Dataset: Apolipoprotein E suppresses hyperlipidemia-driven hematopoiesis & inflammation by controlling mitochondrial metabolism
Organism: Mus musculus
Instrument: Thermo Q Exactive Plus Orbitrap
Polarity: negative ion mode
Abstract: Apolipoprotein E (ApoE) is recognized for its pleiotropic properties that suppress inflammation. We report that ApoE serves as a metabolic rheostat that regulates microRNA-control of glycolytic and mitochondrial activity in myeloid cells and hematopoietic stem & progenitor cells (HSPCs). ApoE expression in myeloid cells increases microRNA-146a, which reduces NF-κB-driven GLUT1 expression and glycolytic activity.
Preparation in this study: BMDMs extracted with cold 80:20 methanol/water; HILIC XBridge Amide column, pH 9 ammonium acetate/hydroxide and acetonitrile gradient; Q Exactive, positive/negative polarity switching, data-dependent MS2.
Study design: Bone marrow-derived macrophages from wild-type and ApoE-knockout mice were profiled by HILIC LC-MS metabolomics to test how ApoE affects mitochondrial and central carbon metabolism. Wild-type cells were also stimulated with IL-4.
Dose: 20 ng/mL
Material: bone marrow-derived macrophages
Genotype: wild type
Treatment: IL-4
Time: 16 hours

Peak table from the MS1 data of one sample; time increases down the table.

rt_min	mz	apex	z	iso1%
3.04	325.239	6.1e4	-	-
3.04	409.261	5.8e4	-	-
3.07	188.987	1.0e6	-	-
3.07	209.086	7.9e5	-	-
3.07	257.176	4.9e5	-	-
3.07	417.323	4.4e5	-	-
3.07	341.162	4.4e5	1	19
3.07	279.128	4.3e5	-	-
3.07	229.054	4.2e5	-	-
3.07	271.192	3.1e5	-	-
3.07	325.312	2.5e5	-	-
3.07	437.241	2.5e5	-	-
3.07	242.035	2.2e5	-	-
3.07	367.359	2.1e5	-	-
3.07	405.208	1.8e5	-	-
3.07	307.159	1.7e5	-	-
3.07	321.139	1.6e5	-	-
3.07	297.136	1.3e5	-	-
3.07	417.251	1.2e5	-	-
3.07	371.067	1.1e5	-	-
3.07	481.282	1.1e5	-	-
3.07	283.192	1.1e5	-	-
3.07	437.292	1.1e5	-	-
3.07	413.292	1.0e5	-	-
3.07	346.011	1.0e5	-	-
3.07	291.200	9.8e4	-	-
3.07	381.375	8.7e4	-	-
3.07	311.223	8.6e4	-	-
3.07	125.901	7.1e4	-	-
3.07	236.971	7.0e4	-	-
3.07	119.032	6.8e4	-	-
3.07	267.079	6.8e4	-	-
3.07	371.281	6.2e4	-	-
3.10	410.223	1.2e6	1	23
3.10	183.005	7.7e5	-	-
3.10	296.045	6.8e5	1	28
3.10	389.292	6.3e5	1	24
3.10	273.171	5.1e5	-	-
3.10	415.307	4.4e5	1	25
3.10	262.036	1.6e5	-	-
3.10	307.123	1.6e5	-	-
3.10	209.049	1.0e5	-	-
3.10	391.263	9.7e4	-	-
3.10	309.102	9.6e4	-	-
3.10	353.343	7.4e4	-	-
3.13	162.983	1.0e6	-	-
3.13	291.145	8.3e5	1	15
3.13	195.070	5.8e5	-	-
3.13	269.176	5.4e5	-	-
3.13	228.019	4.0e5	-	-
3.13	265.112	3.5e5	-	-
3.13	283.080	3.1e5	-	-
3.13	259.112	2.6e5	-	-
3.13	118.993	2.2e5	-	-
3.13	339.328	2.1e5	-	-
3.13	286.130	1.6e5	-	-
3.13	310.061	1.4e5	-	-
3.13	345.171	1.2e5	-	-
3.13	356.980	1.1e5	-	-
3.13	210.078	8.9e4	-	-
3.13	253.181	8.8e4	-	-
3.13	387.276	8.7e4	-	-
3.15	243.160	7.0e5	-	-
3.15	311.296	6.6e5	1	26
3.15	297.280	4.0e5	-	-
3.15	309.280	3.9e5	-	-
3.15	331.265	3.9e5	-	-
3.15	281.143	1.9e5	-	-
3.15	214.003	1.8e5	-	-
3.15	186.041	1.8e5	-	-
3.15	186.158	1.7e5	-	-
3.15	293.107	1.7e5	-	-
3.15	373.260	1.5e5	-	-
3.15	308.172	1.2e5	-	-
3.15	191.108	1.1e5	-	-
3.15	275.114	1.1e5	-	-
3.15	277.112	1.1e5	-	-
3.15	346.030	1.1e5	-	-
3.15	371.245	9.0e4	-	-
3.18	182.010	1.1e6	-	-
3.18	329.249	1.1e6	1	28
3.18	343.286	1.1e6	1	22
3.18	381.242	8.9e5	-	-
3.18	365.268	8.5e5	1	13
3.18	239.166	7.7e5	1	14
3.18	255.161	7.7e5	1	16
3.18	248.020	7.5e5	-	-
3.18	421.156	6.2e5	-	-
3.18	315.182	4.9e5	-	-
3.18	283.281	4.2e5	-	-
3.18	181.054	3.9e5	-	-
3.18	305.249	3.7e5	-	-
3.18	307.265	2.8e5	-	-
3.18	295.265	2.4e5	-	-
3.18	489.326	2.2e5	-	-
3.18	251.096	2.0e5	-	-
3.18	356.281	1.9e5	-	-
3.18	248.974	1.7e5	-	-
3.18	421.300	1.5e5	-	-
3.18	249.117	1.1e5	-	-
3.18	253.076	1.1e5	-	-
3.18	349.145	1.1e5	-	-
3.18	341.180	1.1e5	-	-
3.18	120.032	7.8e4	-	-
3.21	287.106	1.2e6	1	17
3.21	445.201	4.9e5	-	-
3.21	421.143	4.0e5	-	-
3.21	193.087	3.0e5	-	-
3.21	377.237	3.0e5	-	-
3.21	447.136	2.5e5	-	-
3.21	207.103	2.5e5	-	-
3.21	243.116	2.0e5	-	-
3.21	397.333	2.0e5	-	-
3.21	363.253	1.7e5	-	-
3.21	379.227	1.6e5	-	-
3.21	110.899	1.5e5	-	-
3.21	207.139	1.2e5	-	-
3.21	365.236	1.0e5	-	-
3.21	279.091	8.9e4	-	-
3.21	297.102	7.9e4	-	-
3.24	182.021	7.9e5	-	-
3.24	539.505	6.3e5	-	-
3.24	241.155	5.9e5	-	-
3.24	267.233	5.7e5	-	-
3.24	236.097	4.9e5	-	-
3.24	154.064	4.6e5	-	-
3.24	321.132	4.4e5	-	-
3.24	341.270	3.7e5	-	-
3.24	263.169	3.0e5	-	-
3.24	301.217	3.0e5	-	-
3.24	337.107	3.0e5	-	-
3.24	339.122	2.5e5	-	-
3.24	383.318	2.4e5	-	-
3.24	241.285	2.1e5	-	-
3.24	303.161	2.1e5	-	-
3.24	316.214	1.8e5	-	-
3.24	282.135	1.3e5	-	-
3.24	375.221	1.1e5	-	-
3.24	373.224	9.9e4	-	-
3.26	511.474	1.3e6	-	-
3.26	499.292	1.1e6	1	33
3.26	369.981	1.0e6	-	-
3.26	235.065	7.8e5	-	-
3.26	277.217	6.4e5	-	-
3.26	323.149	5.4e5	-	-
3.26	299.202	4.8e5	-	-
3.26	345.229	4.5e5	-	-
3.26	301.239	3.7e5	-	-
3.26	300.128	3.6e5	-	-
3.26	228.052	3.5e5	-	-
3.26	327.255	3.3e5	-	-
3.26	369.302	3.2e5	-	-
3.26	63.810	3.1e5	-	-
3.26	461.294	3.1e5	-	-
3.26	393.269	2.7e5	-	-
3.26	60.288	2.0e5	-	-
3.26	341.071	1.9e5	-	-
3.26	515.286	1.6e5	-	-
3.26	62.011	1.6e5	-	-
3.26	359.245	1.5e5	-	-
3.26	355.117	1.3e5	-	-
3.26	331.156	1.1e5	-	-
3.26	385.261	9.0e4	-	-
3.29	165.041	8.9e5	-	-
3.29	225.062	7.1e5	-	-
3.29	167.039	6.3e5	-	-
3.29	311.260	2.8e5	-	-
3.29	327.145	2.3e5	-	-
3.29	241.040	2.1e5	-	-
3.29	355.286	2.1e5	-	-
3.29	167.144	1.9e5	-	-
3.29	337.205	1.9e5	-	-
3.29	216.015	1.5e5	-	-
3.29	271.083	1.3e5	-	-
3.29	369.266	1.0e5	-	-
3.29	327.163	8.4e4	-	-
3.29	357.193	7.9e4	-	-
3.32	253.145	8.2e5	1	18
3.32	239.202	7.3e5	-	-
3.32	299.223	5.4e5	1	18
3.32	287.223	5.2e5	-	-
3.32	461.183	4.7e5	-	-
3.32	313.239	4.6e5	-	-
3.32	323.190	3.9e5	-	-
3.32	497.275	3.4e5	-	-
3.32	251.202	2.9e5	-	-
3.32	249.186	2.6e5	-	-
3.32	337.127	2.2e5	-	-
3.32	357.150	2.1e5	-	-
3.32	302.144	1.9e5	-	-
3.32	241.535	1.7e5	-	-
3.32	267.072	1.4e5	-	-
3.32	258.036	1.3e5	-	-
3.35	144.046	1.2e6	1	17
3.35	168.030	2.9e5	-	-
3.35	281.155	2.1e5	-	-
3.35	351.112	1.6e5	-	-
3.35	223.134	1.3e5	-	-
3.35	305.234	1.3e5	-	-
3.35	143.021	1.2e5	-	-
3.35	371.245	9.0e4	-	-
3.35	393.231	8.6e4	-	-
3.35	399.276	8.3e4	-	-
3.38	162.903	9.2e5	-	-
3.38	169.087	8.0e5	-	-
3.38	164.900	6.2e5	-	-
3.38	273.207	4.6e5	-	-
3.38	309.174	4.6e5	-	-
3.38	291.160	4.4e5	-	-
3.38	295.190	3.8e5	-	-
3.38	362.173	3.7e5	-	-
3.38	311.163	2.7e5	-	-
3.38	339.182	2.0e5	-	-
3.38	463.027	2.0e5	-	-
3.38	125.097	1.6e5	-	-
3.38	317.176	1.4e5	-	-
3.38	166.897	1.3e5	-	-
3.38	227.039	1.1e5	-	-
3.38	286.211	1.1e5	-	-
3.41	148.907	1.2e6	-	-
3.41	283.228	1.1e6	1	16
3.41	279.161	1.0e6	-	-
3.41	156.067	4.1e5	-	-
3.41	237.186	3.3e5	-	-
3.41	378.168	2.7e5	-	-
3.41	149.995	2.3e5	-	-
3.41	327.291	1.9e5	-	-
3.41	313.275	1.9e5	-	-
3.41	321.244	1.4e5	-	-
3.41	333.221	1.4e5	-	-
3.41	272.097	1.2e5	-	-
3.43	259.192	1.3e6	1	16
3.43	297.148	8.9e5	-	-
3.43	281.174	7.7e5	-	-
3.43	180.879	6.2e5	-	-
3.43	223.065	3.7e5	-	-
3.43	233.155	3.1e5	-	-
3.43	242.013	2.8e5	-	-
3.43	297.113	2.7e5	-	-
3.43	153.023	2.7e5	-	-
3.43	325.275	2.5e5	-	-
3.43	281.137	2.3e5	-	-
3.43	235.171	2.1e5	-	-
3.43	323.223	2.1e5	-	-
3.43	247.138	2.1e5	-	-
3.43	267.139	2.0e5	-	-
3.43	167.837	1.9e5	-	-
3.43	355.250	1.7e5	-	-
3.43	214.036	1.6e5	-	-
3.43	341.234	1.6e5	-	-
3.43	417.156	1.6e5	-	-
3.43	330.193	1.5e5	-	-
3.43	339.255	1.5e5	-	-
3.43	269.812	1.5e5	-	-
3.43	319.156	1.4e5	-	-
3.43	357.266	1.2e5	-	-
3.43	405.196	1.1e5	-	-
3.43	254.968	9.6e4	-	-
3.43	304.052	7.6e4	-	-
3.46	221.122	5.2e5	-	-
3.46	295.228	4.1e5	1	24
3.46	365.201	3.9e5	-	-
3.46	328.232	3.8e5	-	-
3.46	305.189	3.1e5	-	-
3.46	169.834	2.3e5	-	-
3.46	367.190	2.3e5	-	-
3.46	293.213	2.0e5	-	-
3.46	319.229	1.9e5	-	-
3.46	272.195	1.7e5	-	-
3.46	267.813	1.6e5	-	-
3.46	339.145	1.6e5	-	-
3.46	68.996	1.2e5	-	-
3.46	135.971	1.2e5	-	-
3.46	221.049	1.0e5	-	-
3.46	457.318	9.6e4	-	-
3.46	329.176	8.3e4	-	-
3.46	62.021	8.0e4	-	-
3.49	371.060	1.1e6	1	22
3.49	249.032	9.1e5	-	-
3.49	224.804	5.7e5	-	-
3.49	226.802	4.6e5	-	-
3.49	360.715	4.5e5	-	-
3.49	223.171	3.6e5	-	-
3.49	158.010	2.9e5	-	-
3.49	235.841	1.9e5	-	-
3.49	237.840	1.7e5	-	-
3.49	112.923	1.3e5	-	-
3.49	219.088	1.2e5	-	-
3.52	271.119	9.5e5	1	12
3.52	285.244	9.3e5	1	22
3.52	196.011	4.9e5	-	-
3.52	287.106	4.8e5	-	-
3.52	362.715	4.3e5	-	-
3.52	309.192	3.6e5	-	-
3.52	309.208	3.4e5	-	-
3.52	283.132	3.3e5	-	-
3.52	246.805	3.1e5	-	-
3.52	215.838	2.9e5	-	-
3.52	244.807	2.6e5	-	-
3.52	157.872	2.5e5	-	-
3.52	158.046	1.6e5	-	-
3.52	281.213	1.2e5	-	-
3.52	141.012	9.3e4	-	-
3.52	119.031	9.3e4	-	-
3.52	149.945	8.0e4	-	-
3.52	156.984	7.3e4	-	-
3.54	253.124	7.5e5	-	-
3.54	155.874	5.8e5	-	-
3.54	223.799	4.9e5	-	-
3.54	267.122	3.1e5	-	-
3.54	225.796	2.8e5	-	-
3.54	327.218	2.5e5	-	-
3.54	212.835	2.4e5	-	-
3.54	193.091	2.3e5	-	-
3.54	283.096	2.3e5	-	-
3.54	281.105	2.2e5	-	-
3.54	286.166	2.1e5	-	-
3.54	391.180	2.1e5	-	-
3.54	209.049	1.9e5	-	-
3.54	191.085	1.6e5	-	-
3.54	351.185	1.6e5	-	-
3.54	165.020	1.4e5	-	-
3.54	309.150	1.3e5	-	-
3.54	337.202	1.2e5	-	-
3.54	332.208	1.2e5	-	-
3.57	219.139	3.7e5	-	-
3.57	214.833	3.5e5	-	-
3.57	230.067	2.2e5	-	-
3.57	237.044	1.9e5	-	-
3.57	343.141	1.8e5	-	-
3.57	325.239	1.7e5	-	-
3.57	477.177	1.6e5	-	-
3.57	147.947	1.6e5	-	-
3.60	115.040	6.2e5	-	-
3.60	207.012	5.8e5	-	-
3.60	195.030	4.8e5	-	-
3.60	315.161	4.4e5	-	-
3.60	313.202	3.9e5	-	-
3.60	313.181	3.8e5	-	-
3.60	269.116	3.7e5	-	-
3.60	116.935	3.4e5	-	-
3.60	224.166	3.1e5	-	-
3.60	267.197	2.8e5	-	-
3.60	852.620	2.1e5	-	-
3.60	335.224	1.9e5	-	-
3.60	353.233	1.7e5	-	-
3.60	379.216	1.6e5	-	-
3.60	223.028	1.4e5	-	-
3.60	367.216	1.3e5	-	-
3.60	263.187	1.0e5	-	-
3.63	114.936	8.4e5	-	-
3.63	307.205	3.7e5	-	-
3.63	181.992	3.6e5	-	-
3.63	866.599	3.5e5	-	-
3.63	329.234	3.4e5	-	-
3.63	337.169	2.2e5	-	-
3.63	826.602	2.1e5	1	62
3.63	868.614	2.1e5	-	-
3.63	295.134	2.1e5	-	-
3.63	277.158	1.7e5	-	-
3.63	339.159	1.6e5	-	-
3.63	343.250	1.6e5	-	-
3.63	265.157	1.5e5	-	-
3.63	355.214	1.3e5	-	-
3.63	160.912	8.7e4	-	-
3.65	311.223	7.5e5	1	23
3.65	840.585	7.0e5	1	50
3.65	345.148	6.2e5	1	25
3.65	127.898	5.4e5	-	-
3.65	205.124	4.4e5	-	-
3.65	184.143	1.7e5	-	-
3.65	353.199	1.6e5	-	-
3.65	221.086	1.6e5	-	-
3.65	305.125	1.5e5	-	-
3.65	185.028	1.4e5	-	-
3.65	207.139	1.4e5	-	-
3.65	227.056	1.2e5	-	-
3.65	286.138	1.1e5	-	-
3.68	329.153	1.1e6	-	-
3.68	87.045	8.2e5	-	-
3.68	115.077	7.1e5	-	-
3.68	115.004	6.1e5	-	-
3.68	722.518	5.8e5	1	60
3.68	221.155	4.9e5	-	-
3.68	748.536	4.9e5	-	-
3.68	236.106	4.8e5	-	-
3.68	341.198	1.9e5	-	-
3.68	198.078	1.8e5	-	-
3.68	238.109	1.4e5	-	-
3.68	369.193	1.2e5	-	-
3.68	127.040	1.1e5	-	-
3.68	195.034	1.0e5	-	-
3.71	188.039	1.0e6	-	-
3.71	137.025	8.0e5	-	-
3.71	214.989	6.4e5	-	-
3.71	818.597	5.6e5	1	32
3.71	253.181	4.5e5	-	-
3.71	816.582	4.2e5	1	48
3.71	235.171	3.1e5	-	-
3.71	143.994	2.1e5	-	-
